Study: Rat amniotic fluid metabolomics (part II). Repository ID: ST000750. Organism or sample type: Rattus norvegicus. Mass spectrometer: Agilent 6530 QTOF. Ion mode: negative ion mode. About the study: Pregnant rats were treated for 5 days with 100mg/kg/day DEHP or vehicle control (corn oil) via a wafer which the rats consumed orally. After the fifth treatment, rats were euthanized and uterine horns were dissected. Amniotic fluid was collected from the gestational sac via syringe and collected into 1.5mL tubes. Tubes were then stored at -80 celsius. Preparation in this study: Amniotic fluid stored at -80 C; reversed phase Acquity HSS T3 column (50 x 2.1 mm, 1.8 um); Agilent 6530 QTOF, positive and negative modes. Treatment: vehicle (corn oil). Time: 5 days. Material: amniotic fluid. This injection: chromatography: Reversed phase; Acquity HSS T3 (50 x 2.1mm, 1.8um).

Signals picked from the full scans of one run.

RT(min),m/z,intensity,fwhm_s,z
3.50,320.171,9.7e2,3,-
3.51,325.014,1.2e3,4,-
3.51,254.080,5.6e3,8,1
3.51,323.022,2.6e3,5,-
3.51,264.044,1.5e3,3,-
3.52,253.117,2.8e3,5,-
3.53,272.073,4.4e3,10,-
3.53,559.111,1.5e3,9,-
3.53,713.183,1.1e3,8,1
3.54,487.113,3.7e3,8,-
3.54,717.195,2.1e3,7,-
3.54,398.167,1.4e3,7,-
3.55,262.045,3.0e3,7,-
3.55,489.110,2.9e3,8,1
3.55,483.092,1.7e3,8,-
3.55,665.182,1.6e3,6,1
3.55,303.070,1.5e3,7,-
3.55,195.051,1.3e3,8,-
3.56,868.263,3.9e3,6,1
3.56,839.311,2.7e3,6,1
3.56,652.205,2.4e3,6,-
3.56,204.213,2.1e3,7,-
3.56,145.054,1.8e3,7,-
3.56,710.173,1.6e3,6,-
3.56,719.192,1.4e3,7,1
3.56,433.148,4.8e3,6,1
3.56,875.282,3.2e3,6,1
3.56,841.306,3.1e3,5,1
3.56,249.087,2.7e3,6,1
3.56,135.031,2.2e3,7,-
3.56,881.294,2.2e3,6,1
3.56,653.200,2.0e3,7,1
3.56,144.066,1.7e3,5,-
3.56,488.117,1.4e3,8,-
3.56,550.096,1.3e3,7,-
3.56,408.353,1.2e3,5,-
3.56,245.113,1.1e3,6,-
3.56,681.226,1.1e3,5,-
3.56,723.210,1.0e3,8,-
3.56,271.217,1.0e3,7,-
3.56,715.181,9.7e2,7,-
3.57,497.140,4.8e3,9,1
3.57,240.073,4.7e3,4,-
3.57,879.273,1.7e3,6,1
3.57,659.217,1.7e3,7,1
3.57,195.112,1.3e3,6,-
3.57,707.172,1.2e3,7,-
3.57,709.166,1.2e3,8,-
3.57,154.086,1.0e3,8,-
3.57,552.093,1.0e3,5,-
3.58,481.096,2.1e3,8,-
3.58,421.219,1.5e3,8,1
3.58,523.142,1.4e3,7,1
3.58,232.066,1.3e3,6,-
3.58,702.148,1.1e3,7,1
3.58,213.999,1.1e3,6,-
3.58,700.150,1.0e3,6,-
3.59,405.224,2.0e3,4,-
3.59,307.069,1.4e3,9,-
3.59,384.165,1.4e3,4,-
3.59,551.088,1.0e3,9,-
3.60,99.045,2.0e3,7,-
3.60,143.036,1.2e3,7,-
3.61,323.026,2.7e3,7,-
3.61,335.036,1.8e3,10,-
3.61,401.027,2.1e3,6,1
3.61,329.027,1.7e3,10,-
3.61,325.013,1.2e3,5,-
3.63,239.009,1.9e3,4,-
3.64,89.025,3.2e3,27,-
3.64,315.096,1.4e3,6,-
3.64,450.087,1.0e3,3,-
3.65,293.062,1.9e3,5,-
3.65,310.115,1.5e3,8,-
3.65,185.041,1.1e3,5,-
3.66,201.038,1.9e3,5,-
3.67,146.982,2.9e3,12,-
3.67,215.033,1.8e3,12,-
3.67,458.178,1.2e3,5,-
3.68,178.976,1.6e3,9,-
3.69,190.927,1.1e3,9,-
3.72,197.029,1.1e3,4,-
3.73,197.024,1.2e3,11,-
3.73,230.012,1.1e3,5,-
3.74,116.071,1.3e3,36,-
3.80,249.037,3.8e3,5,-
3.80,157.012,3.2e3,39,-
3.81,207.049,1.1e3,13,-
3.83,400.161,1.2e3,3,-
3.84,422.114,2.7e3,4,1
3.86,164.929,3.3e3,4,-
3.86,473.193,3.8e3,3,1
3.86,308.135,3.4e3,6,-
3.86,316.004,1.9e3,4,-
3.86,332.097,1.8e3,5,-
3.86,286.092,1.6e3,4,-
3.86,318.001,1.3e3,4,-
3.86,437.217,1.1e3,4,-
3.86,207.931,1.1e3,29,-
3.87,242.943,4.6e3,16,-
3.91,178.976,1.7e3,24,-
3.92,164.931,3.6e3,23,-
3.92,154.086,1.0e3,10,-
3.93,310.931,1.9e3,39,-
3.93,248.960,1.7e3,36,-
3.94,197.024,1.5e3,14,-
3.95,232.916,1.5e3,24,-
3.96,207.051,1.1e3,45,-
3.96,322.140,1.2e3,14,-
3.97,285.061,1.1e3,11,-
4.01,190.927,1.4e3,27,-
4.02,304.914,1.5e3,52,-
4.02,227.103,1.0e3,6,-
4.03,196.061,3.6e3,5,-
4.05,308.079,2.3e3,10,-
4.05,137.024,1.2e3,8,-
4.06,190.054,2.5e3,12,-
4.06,218.980,9.8e2,14,-
4.10,269.068,1.9e3,5,-
4.11,218.977,1.1e3,6,-
4.14,102.957,2.3e3,61,-
4.15,232.915,1.5e3,38,-
4.15,227.101,1.3e3,4,-
4.17,281.111,1.0e3,10,-
4.20,197.028,1.4e3,3,-
4.20,290.065,1.0e3,4,-
4.21,222.077,5.3e3,6,-
4.21,130.963,1.1e3,39,-
4.22,269.069,2.6e3,5,1
4.22,158.082,2.4e3,12,-
4.22,166.924,1.3e3,62,-
4.23,269.067,2.8e3,9,1
4.24,218.979,1.2e3,8,-
4.25,331.062,1.5e3,5,-
4.26,331.060,1.6e3,6,-
4.26,367.037,1.4e3,5,-
4.27,203.082,3.1e3,6,1
4.28,348.166,1.1e3,4,-
4.29,259.013,5.7e3,11,-
4.29,241.069,4.5e3,8,1
4.29,394.989,1.4e3,6,-
4.29,254.082,1.2e3,3,-
4.31,349.089,1.3e3,5,-
4.31,85.066,1.1e3,6,-
4.31,333.025,1.1e3,5,-
4.31,265.030,3.2e3,8,-
4.31,248.984,2.0e3,4,-
4.31,343.073,1.6e3,5,-
4.31,207.931,1.0e3,21,-
4.32,327.002,2.2e3,10,-
4.37,145.044,2.6e3,5,-
4.37,181.016,1.4e3,4,-
4.45,426.146,1.9e3,4,1
4.45,178.976,1.6e3,36,-
4.46,386.112,1.7e3,5,-
4.47,343.087,2.3e3,6,-
4.51,197.038,1.8e3,4,-
4.54,235.925,1.1e3,19,-
4.54,232.918,1.0e3,4,-
4.56,349.100,1.5e3,6,-
4.57,281.111,5.9e3,13,1
4.57,203.002,3.2e3,6,-
4.57,128.035,1.2e3,6,-
4.58,317.089,1.1e3,14,-
4.59,191.020,1.2e3,30,-
4.60,215.033,1.5e3,12,-
4.68,162.839,1.1e3,12,-
4.69,333.028,1.3e3,3,-
4.69,85.067,1.1e3,7,-
4.69,417.074,9.8e2,6,-
4.70,265.031,4.3e3,12,-
4.70,349.087,2.9e3,6,1
4.70,248.988,2.4e3,5,-
4.70,433.146,1.7e3,4,-
4.70,339.059,1.6e3,6,-
4.70,427.131,1.3e3,5,-
4.70,495.115,1.2e3,5,-
4.71,343.071,4.2e3,6,1
4.71,411.058,2.0e3,5,1
4.71,225.047,1.4e3,8,-
4.71,241.069,3.9e3,13,1
4.71,327.001,3.2e3,13,-
4.71,160.842,1.4e3,8,-
4.72,198.047,2.8e3,12,-
4.72,394.990,1.1e3,6,-
4.73,330.095,1.7e3,8,-
4.73,255.001,1.2e3,14,-
4.74,333.025,1.4e3,5,-
4.74,260.018,1.0e3,11,-
4.77,394.987,9.9e2,7,-
4.78,246.039,2.0e3,7,-
4.79,316.970,1.0e3,4,-
4.81,232.914,1.1e3,7,-
4.87,188.034,2.5e3,10,-
4.87,130.963,1.0e3,35,-
4.88,130.086,3.1e3,32,-
4.88,304.914,1.4e3,15,-
4.90,419.193,1.1e3,7,-
4.92,248.964,1.5e3,6,-
4.94,146.982,2.0e3,24,-
